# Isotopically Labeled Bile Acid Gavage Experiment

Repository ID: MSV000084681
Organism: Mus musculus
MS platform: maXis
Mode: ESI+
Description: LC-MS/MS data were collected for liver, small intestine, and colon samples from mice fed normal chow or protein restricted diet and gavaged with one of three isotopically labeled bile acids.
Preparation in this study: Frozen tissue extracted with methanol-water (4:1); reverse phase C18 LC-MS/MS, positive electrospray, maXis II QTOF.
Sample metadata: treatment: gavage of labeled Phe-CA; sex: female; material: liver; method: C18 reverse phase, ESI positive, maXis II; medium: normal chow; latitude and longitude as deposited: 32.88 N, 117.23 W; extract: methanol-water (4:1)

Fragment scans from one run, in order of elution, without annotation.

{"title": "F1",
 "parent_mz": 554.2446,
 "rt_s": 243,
 "ms2": [[500.211, 3], [518.219, 4], [536.239, 34], [537.240, 14], [538.231, 3], [554.247, 100]]}

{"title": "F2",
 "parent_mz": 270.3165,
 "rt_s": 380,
 "ms2": [[86.097, 11], [104.109, 5], [118.922, 7], [125.001, 11], [136.932, 29], [154.943, 11], [158.192, 6], [162.945, 6], [172.951, 7], [184.073, 22], [186.222, 43], [210.966, 8], [270.316, 100]]}

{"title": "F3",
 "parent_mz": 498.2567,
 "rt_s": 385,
 "ms2": [[86.097, 4], [104.107, 13], [124.938, 2], [124.999, 4], [167.980, 7], [184.074, 100], [185.078, 3], [313.274, 7], [437.204, 26], [438.205, 5], [478.330, 4], [496.341, 18], [498.257, 9]]}

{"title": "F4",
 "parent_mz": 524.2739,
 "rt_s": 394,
 "ms2": [[86.097, 2], [104.107, 9], [124.937, 6], [125.000, 4], [167.981, 18], [184.074, 100], [185.075, 7], [185.991, 5], [216.986, 3], [234.992, 2], [339.293, 2], [463.220, 65], [464.223, 15], [481.229, 4], [504.346, 3], [505.351, 2], [522.355, 18], [524.273, 41]]}

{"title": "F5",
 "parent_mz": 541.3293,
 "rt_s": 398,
 "ms2": [[86.096, 3], [104.108, 30], [146.982, 20], [339.291, 17], [340.295, 4], [441.237, 3], [485.263, 100], [486.270, 19]]}

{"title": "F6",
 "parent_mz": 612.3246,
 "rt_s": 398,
 "ms2": [[86.099, 3], [104.107, 9], [125.001, 4], [184.073, 100], [185.078, 6], [186.077, 3], [200.951, 3], [340.291, 4], [463.218, 3], [485.264, 16], [486.262, 3], [504.353, 3], [544.338, 11], [545.338, 3], [555.264, 2], [596.230, 2], [609.339, 4], [610.373, 5]]}

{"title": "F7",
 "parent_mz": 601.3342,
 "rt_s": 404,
 "ms2": [[85.101, 3], [95.085, 2], [146.983, 5], [184.073, 30], [185.079, 3], [267.268, 3], [285.280, 5], [341.306, 100], [342.309, 19], [343.313, 3], [419.277, 12], [420.280, 3], [543.264, 4], [544.271, 2], [598.371, 3]]}

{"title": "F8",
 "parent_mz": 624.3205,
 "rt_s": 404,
 "ms2": [[184.073, 4], [283.020, 7], [341.305, 3], [393.971, 2], [455.987, 2], [475.994, 3], [477.989, 4], [540.005, 12], [541.010, 2], [558.018, 3], [622.029, 100]]}

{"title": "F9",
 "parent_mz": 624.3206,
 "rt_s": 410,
 "ms2": [[176.993, 15], [195.003, 6], [203.053, 16], [265.009, 42], [283.019, 100], [284.023, 7], [341.306, 88], [342.310, 22], [357.056, 13], [381.297, 8], [443.253, 75], [444.257, 18], [461.264, 31], [462.266, 7], [540.005, 10], [605.307, 8], [622.029, 99], [624.319, 43]]}

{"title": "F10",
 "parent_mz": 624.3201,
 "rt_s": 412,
 "ms2": [[176.993, 8], [184.074, 8], [203.052, 7], [265.009, 19], [283.019, 42], [341.306, 39], [342.310, 9], [357.055, 5], [381.300, 3], [393.973, 3], [443.255, 30], [444.256, 5], [461.264, 14], [477.989, 5], [540.009, 12], [558.020, 4], [622.029, 100], [624.320, 21]]}

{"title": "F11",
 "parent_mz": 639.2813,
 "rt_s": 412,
 "ms2": [[136.931, 7], [184.073, 100], [185.077, 7], [280.973, 6], [286.991, 10], [316.994, 6], [335.001, 9], [341.306, 29], [391.027, 12], [459.223, 12], [460.219, 7], [461.265, 12], [477.229, 47], [478.235, 10], [495.237, 26], [526.287, 12], [560.331, 9], [639.281, 77]]}

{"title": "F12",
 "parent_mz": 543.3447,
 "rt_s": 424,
 "ms2": [[86.096, 4], [104.107, 31], [146.983, 17], [341.306, 20], [342.309, 3], [443.250, 4], [487.280, 100], [488.283, 17], [506.361, 3]]}

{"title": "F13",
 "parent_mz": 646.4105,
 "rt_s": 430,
 "ms2": [[184.074, 100], [286.992, 7], [463.307, 16], [465.241, 17], [478.325, 5]]}

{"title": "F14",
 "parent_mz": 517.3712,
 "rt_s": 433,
 "ms2": [[184.074, 5], [193.084, 2], [263.089, 2], [455.795, 2], [517.373, 100]]}

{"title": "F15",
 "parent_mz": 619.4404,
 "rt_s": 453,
 "ms2": [[287.948, 3], [290.927, 6], [291.941, 4], [331.958, 5], [351.965, 5], [371.970, 4], [393.969, 6], [413.975, 8], [415.972, 6], [416.964, 3], [455.987, 11], [457.981, 5], [475.989, 6], [477.988, 30], [540.006, 60], [540.997, 3], [558.017, 19], [619.439, 100]]}

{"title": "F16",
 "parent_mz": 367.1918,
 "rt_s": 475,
 "ms2": [[115.976, 2], [121.062, 3], [123.015, 3], [178.031, 2], [183.033, 2], [191.036, 4], [192.049, 3], [209.050, 3], [209.077, 3], [211.063, 3], [227.062, 2], [231.071, 2], [237.082, 4], [249.114, 3], [255.092, 3], [311.133, 4], [365.164, 3], [367.194, 100]]}

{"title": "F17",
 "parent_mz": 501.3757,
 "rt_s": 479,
 "ms2": [[123.039, 2], [137.060, 2], [158.963, 5], [181.084, 2], [189.047, 2], [209.081, 3], [367.192, 3], [373.215, 3], [499.297, 6], [501.377, 100]]}

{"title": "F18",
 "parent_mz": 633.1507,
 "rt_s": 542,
 "ms2": [[158.965, 2], [184.072, 1], [219.099, 1], [223.064, 1], [224.070, 1], [225.059, 1], [226.953, 6], [267.120, 1], [300.070, 1], [355.072, 1], [356.067, 2], [357.065, 2], [447.308, 1], [633.151, 100]]}

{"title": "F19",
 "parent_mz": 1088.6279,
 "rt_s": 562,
 "ms2": [[158.964, 3], [200.953, 4], [220.038, 15], [226.953, 5], [250.047, 3], [286.068, 3], [350.145, 4], [448.123, 5], [466.133, 5], [623.505, 100], [624.508, 45], [625.512, 10], [842.535, 18], [843.533, 5], [844.545, 5], [872.543, 5], [1070.617, 5], [1088.631, 4]]}

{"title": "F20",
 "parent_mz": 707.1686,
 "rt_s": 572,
 "ms2": [[174.953, 1], [184.072, 3], [200.954, 7], [216.922, 3], [226.952, 6], [232.914, 2], [242.850, 1], [252.878, 1], [280.897, 1], [300.899, 1], [311.148, 1], [336.934, 1], [368.892, 1], [707.169, 100]]}

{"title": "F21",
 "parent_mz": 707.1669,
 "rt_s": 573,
 "ms2": [[90.977, 4], [123.041, 7], [158.963, 5], [164.919, 7], [172.120, 5], [184.071, 16], [200.954, 15], [216.921, 8], [222.878, 5], [226.950, 22], [252.874, 5], [292.864, 4], [310.926, 7], [336.921, 8], [368.890, 7], [692.841, 4], [705.407, 5], [707.167, 100]]}

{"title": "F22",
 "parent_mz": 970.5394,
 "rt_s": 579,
 "ms2": [[158.964, 2], [226.951, 5], [362.931, 2], [714.302, 2], [808.488, 22], [809.489, 12], [810.491, 2], [832.489, 2], [850.496, 24], [851.500, 12], [852.507, 4], [880.510, 3], [881.517, 2], [934.514, 3], [935.514, 2], [952.528, 6], [953.531, 3], [970.539, 100]]}

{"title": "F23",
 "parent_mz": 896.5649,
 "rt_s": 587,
 "ms2": [[158.081, 6], [176.092, 7], [216.925, 3], [220.037, 9], [226.952, 13], [239.238, 3], [274.072, 3], [313.277, 8], [352.901, 5], [420.904, 3], [488.884, 3], [599.505, 27], [623.504, 100], [624.506, 48], [625.513, 11], [842.533, 6], [843.529, 4], [896.564, 4]]}

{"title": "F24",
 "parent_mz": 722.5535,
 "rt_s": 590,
 "ms2": [[90.977, 2], [123.041, 1], [137.054, 1], [158.963, 1], [174.954, 1], [181.085, 1], [184.074, 2], [200.951, 2], [209.080, 1], [216.923, 2], [218.917, 1], [226.950, 3], [295.150, 1], [437.192, 1], [540.475, 1], [685.428, 1], [719.468, 1], [722.553, 100]]}

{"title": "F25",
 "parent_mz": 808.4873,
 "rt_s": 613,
 "ms2": [[146.982, 5], [167.980, 10], [184.074, 20], [185.991, 6], [200.954, 4], [216.923, 3], [226.953, 8], [301.211, 4], [373.212, 13], [415.227, 4], [480.248, 6], [487.223, 9], [488.229, 4], [552.249, 7], [625.517, 3], [749.503, 5], [765.444, 4], [808.486, 100]]}

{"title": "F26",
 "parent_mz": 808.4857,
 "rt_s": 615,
 "ms2": [[146.983, 4], [167.980, 7], [184.074, 16], [185.993, 4], [200.954, 4], [216.922, 5], [226.952, 4], [301.214, 3], [336.925, 2], [373.212, 6], [415.222, 3], [480.244, 5], [487.224, 5], [552.249, 6], [625.515, 4], [749.512, 5], [765.450, 2], [808.487, 100]]}

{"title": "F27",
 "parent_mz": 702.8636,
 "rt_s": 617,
 "ms2": [[90.976, 7], [123.043, 4], [158.964, 20], [200.949, 7], [209.078, 4], [216.922, 5], [218.922, 3], [221.117, 2], [226.952, 100], [227.955, 4], [228.959, 2], [294.940, 8], [336.925, 2], [362.926, 17], [430.909, 6], [437.192, 3], [699.498, 5], [700.471, 3]]}

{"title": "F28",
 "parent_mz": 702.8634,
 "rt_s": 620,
 "ms2": [[123.041, 2], [158.964, 26], [200.953, 7], [216.921, 4], [218.917, 3], [226.951, 100], [227.952, 3], [235.917, 2], [253.100, 2], [294.945, 4], [362.924, 17], [430.913, 7], [612.499, 2], [627.536, 2], [699.481, 4], [699.581, 2], [699.981, 3], [700.564, 2]]}

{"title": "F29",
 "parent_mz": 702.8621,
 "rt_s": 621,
 "ms2": [[90.977, 3], [123.043, 2], [158.965, 25], [181.084, 2], [200.953, 10], [216.925, 4], [226.953, 100], [227.957, 4], [234.906, 2], [294.939, 10], [295.152, 3], [362.926, 17], [430.913, 6], [437.202, 3], [699.410, 10], [699.472, 3], [700.417, 9], [701.353, 2]]}

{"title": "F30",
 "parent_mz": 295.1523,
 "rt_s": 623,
 "ms2": [[90.978, 100], [123.043, 6], [158.963, 27], [163.071, 4], [179.067, 15], [195.100, 4], [221.116, 5], [226.953, 13], [235.094, 4], [237.113, 21], [295.152, 6]]}
